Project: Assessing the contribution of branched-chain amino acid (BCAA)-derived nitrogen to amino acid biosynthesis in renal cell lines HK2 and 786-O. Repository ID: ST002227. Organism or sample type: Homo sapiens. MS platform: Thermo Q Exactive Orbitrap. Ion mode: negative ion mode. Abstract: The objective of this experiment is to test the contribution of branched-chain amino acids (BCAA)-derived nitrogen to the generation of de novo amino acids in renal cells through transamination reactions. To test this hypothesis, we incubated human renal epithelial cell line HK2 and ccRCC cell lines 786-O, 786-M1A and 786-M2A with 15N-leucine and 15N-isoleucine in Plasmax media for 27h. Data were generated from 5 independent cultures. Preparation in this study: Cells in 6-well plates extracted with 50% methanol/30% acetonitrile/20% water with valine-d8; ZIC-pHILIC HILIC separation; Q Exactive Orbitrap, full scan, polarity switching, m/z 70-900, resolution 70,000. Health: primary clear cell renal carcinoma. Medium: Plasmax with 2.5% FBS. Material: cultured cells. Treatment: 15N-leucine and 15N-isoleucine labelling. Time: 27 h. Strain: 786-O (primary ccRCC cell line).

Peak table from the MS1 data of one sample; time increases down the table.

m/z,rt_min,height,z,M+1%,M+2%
219.141,9.21,5.2e4,-,-,-
258.981,9.23,3.9e5,1,9,-
78.919,9.23,1.6e5,-,-,-
269.963,9.23,1.5e5,-,-,-
144.110,9.23,1.2e5,-,-,-
335.935,9.23,1.1e5,-,-,-
117.928,9.23,9.8e4,-,-,-
93.019,9.23,6.1e4,-,-,-
359.119,9.23,5.8e4,-,-,-
243.054,9.23,5.7e4,-,-,-
90.971,9.25,4.7e5,-,-,-
146.965,9.25,1.5e5,-,-,-
228.931,9.25,1.3e5,-,-,-
375.927,9.25,7.2e4,-,-,-
277.046,9.25,6.4e4,-,-,-
140.978,9.25,6.4e4,-,-,-
138.019,9.27,6.5e5,-,-,-
179.055,9.27,5.3e5,-,-,-
252.883,9.27,1.5e5,-,-,-
219.185,9.27,9.1e4,-,-,-
188.938,9.27,7.4e4,-,-,-
217.835,9.27,5.7e4,-,-,-
89.024,9.29,4.7e5,-,-,-
272.882,9.29,3.0e5,-,-,-
310.901,9.29,2.1e5,-,-,-
233.923,9.29,1.6e5,1,14,-
162.959,9.29,1.4e5,-,-,-
94.993,9.29,9.3e4,-,-,-
292.891,9.29,9.1e4,-,-,-
196.902,9.29,6.6e4,-,-,-
334.895,9.29,6.0e4,-,-,-
332.858,9.29,5.4e4,-,-,-
170.996,9.31,5.9e5,-,-,-
90.971,9.31,5.0e5,-,-,-
235.953,9.31,3.5e5,-,-,-
113.024,9.31,3.1e5,-,-,-
119.035,9.31,1.6e5,-,-,-
234.921,9.31,1.2e5,-,-,-
143.034,9.31,1.2e5,-,-,-
142.917,9.31,9.6e4,-,-,-
261.977,9.31,5.9e4,-,-,-
310.113,9.33,3.6e5,1,11,-
128.035,9.33,2.4e5,-,-,-
195.905,9.33,2.0e5,-,-,-
155.946,9.33,1.3e5,-,-,-
374.093,9.33,7.6e4,-,-,-
273.882,9.33,7.2e4,-,-,-
268.103,9.33,6.8e4,-,-,-
124.121,9.35,1.5e5,-,-,-
174.961,9.35,9.9e4,-,-,-
185.081,9.35,9.7e4,-,-,-
192.911,9.35,9.1e4,-,-,-
93.045,9.35,7.3e4,-,-,-
208.934,9.38,5.2e5,-,-,-
152.035,9.38,2.8e5,-,-,-
287.051,9.38,2.6e5,-,-,-
286.911,9.38,2.5e5,-,-,-
210.931,9.38,2.2e5,-,-,-
262.005,9.38,1.8e5,-,-,-
183.081,9.38,1.7e5,-,-,-
258.008,9.38,1.5e5,-,-,-
216.035,9.38,1.3e5,-,-,-
288.908,9.38,1.1e5,-,-,-
275.053,9.38,7.8e4,-,-,-
327.076,9.38,6.7e4,-,-,-
181.071,9.38,6.6e4,-,-,-
239.128,9.38,5.8e4,-,-,-
347.074,9.38,5.7e4,-,-,-
371.065,9.38,5.4e4,-,-,-
277.058,9.40,4.1e5,-,-,-
301.058,9.40,3.2e5,-,-,-
134.047,9.40,9.0e4,-,-,-
149.045,9.40,8.8e4,-,-,-
109.052,9.40,7.0e4,-,-,-
231.017,9.40,5.6e4,-,-,-
96.977,9.42,3.5e5,-,-,-
116.079,9.42,1.6e5,-,-,-
349.161,9.42,1.2e5,-,-,-
304.016,9.42,9.5e4,-,-,-
139.022,9.42,6.1e4,-,-,-
153.047,9.42,6.0e4,-,-,-
103.999,9.44,5.6e5,-,-,-
95.980,9.44,5.0e5,-,-,-
89.037,9.44,4.5e5,-,-,-
310.125,9.44,4.4e5,1,14,-
188.092,9.44,2.3e5,-,-,-
436.164,9.44,1.8e5,-,-,-
305.095,9.44,1.8e5,-,-,-
93.001,9.44,1.3e5,-,-,-
163.061,9.44,1.3e5,-,-,-
281.150,9.44,1.2e5,-,-,-
406.003,9.44,8.2e4,-,-,-
589.214,9.44,8.0e4,-,-,-
277.143,9.44,7.7e4,-,-,-
170.054,9.44,7.5e4,-,-,-
279.076,9.44,5.8e4,-,-,-
94.977,9.44,5.7e4,-,-,-
125.900,9.46,6.2e5,-,-,-
102.056,9.46,3.9e5,-,-,-
192.036,9.46,1.8e5,-,-,-
251.960,9.46,1.4e5,-,-,-
329.026,9.46,1.0e5,-,-,-
154.053,9.46,9.7e4,-,-,-
96.984,9.46,9.7e4,-,-,-
343.062,9.46,8.4e4,-,-,-
76.970,9.48,3.2e5,-,-,-
171.066,9.48,2.4e5,-,-,-
154.055,9.48,2.1e5,-,-,-
214.044,9.48,2.0e5,-,-,-
341.149,9.48,1.6e5,-,-,-
189.076,9.48,1.6e5,-,-,-
162.076,9.48,1.3e5,-,-,-
394.145,9.48,1.1e5,-,-,-
261.131,9.48,1.1e5,-,-,-
238.108,9.48,1.0e5,-,-,-
294.178,9.48,1.0e5,-,-,-
244.118,9.48,1.0e5,-,-,-
131.059,9.48,8.9e4,-,-,-
693.266,9.48,8.1e4,-,-,-
201.076,9.48,6.5e4,-,-,-
458.146,9.48,6.1e4,-,-,-
75.008,9.48,5.7e4,-,-,-
205.071,9.48,5.5e4,-,-,-
219.102,9.48,5.4e4,-,-,-
176.043,9.50,3.7e5,-,-,-
94.038,9.50,1.8e5,-,-,-
540.215,9.50,1.5e5,-,-,-
154.043,9.50,1.3e5,-,-,-
223.133,9.50,1.1e5,-,-,-
186.019,9.50,1.1e5,-,-,-
471.146,9.50,9.6e4,-,-,-
136.051,9.50,9.2e4,-,-,-
219.163,9.50,9.2e4,-,-,-
671.284,9.50,9.1e4,-,-,-
289.123,9.50,7.1e4,-,-,-
133.086,9.50,6.3e4,-,-,-
328.026,9.52,7.0e5,-,-,-
127.897,9.52,3.1e5,-,-,-
137.035,9.52,2.4e5,-,-,-
304.026,9.52,2.1e5,-,-,-
309.131,9.52,1.8e5,-,-,-
215.039,9.52,1.4e5,-,-,-
442.167,9.52,1.2e5,-,-,-
219.185,9.52,8.3e4,-,-,-
226.108,9.52,5.2e4,-,-,-
103.999,9.54,5.6e5,-,-,-
155.059,9.54,3.8e5,-,-,-
110.072,9.54,2.7e5,-,-,-
381.109,9.54,1.6e5,-,-,-
240.142,9.54,1.4e5,-,-,-
271.101,9.54,1.2e5,-,-,-
318.079,9.54,1.1e5,-,-,-
330.023,9.54,7.1e4,-,-,-
321.102,9.54,6.2e4,-,-,-
90.044,9.54,5.9e4,-,-,-
169.098,9.56,7.2e5,1,11,-
288.119,9.56,6.8e5,-,-,-
125.900,9.56,6.8e5,-,-,-
102.056,9.56,4.1e5,-,-,-
289.116,9.56,2.2e5,-,-,-
159.066,9.56,1.9e5,-,-,-
466.166,9.56,1.8e5,-,-,-
324.057,9.56,1.7e5,-,-,-
423.156,9.56,8.0e4,-,-,-
318.155,9.56,7.7e4,-,-,-
171.028,9.56,7.3e4,-,-,-
562.196,9.56,6.6e4,-,-,-
170.983,9.56,6.2e4,-,-,-
318.039,9.56,5.5e4,-,-,-
96.969,9.58,6.7e5,-,-,-
147.029,9.58,3.2e5,-,-,-
112.051,9.58,3.1e5,-,-,-
76.970,9.58,3.1e5,-,-,-
300.084,9.58,2.3e5,-,-,-
108.012,9.58,2.2e5,-,-,-
411.164,9.58,2.0e5,-,-,-
292.071,9.58,1.8e5,-,-,-
207.003,9.58,1.6e5,-,-,-
154.041,9.58,1.6e5,-,-,-
125.000,9.58,1.6e5,-,-,-
644.266,9.58,1.5e5,-,-,-
78.959,9.58,1.5e5,-,-,-
295.101,9.58,9.5e4,-,-,-
134.894,9.58,8.9e4,-,-,-
287.051,9.58,7.5e4,-,-,-
226.963,9.58,7.1e4,-,-,-
269.981,9.58,5.3e4,-,-,-
302.100,9.61,6.2e5,-,-,-
242.079,9.61,4.1e5,-,-,-
152.995,9.61,2.6e5,-,-,-
93.045,9.61,2.4e5,-,-,-
181.026,9.61,2.2e5,-,-,-
360.068,9.61,1.9e5,-,-,-
575.197,9.61,1.7e5,1,23,-
513.197,9.61,1.5e5,-,-,-
409.146,9.61,1.2e5,-,-,-
597.179,9.61,1.1e5,-,-,-
103.003,9.61,7.6e4,-,-,-
116.959,9.61,7.1e4,-,-,-
288.048,9.61,6.6e4,-,-,-
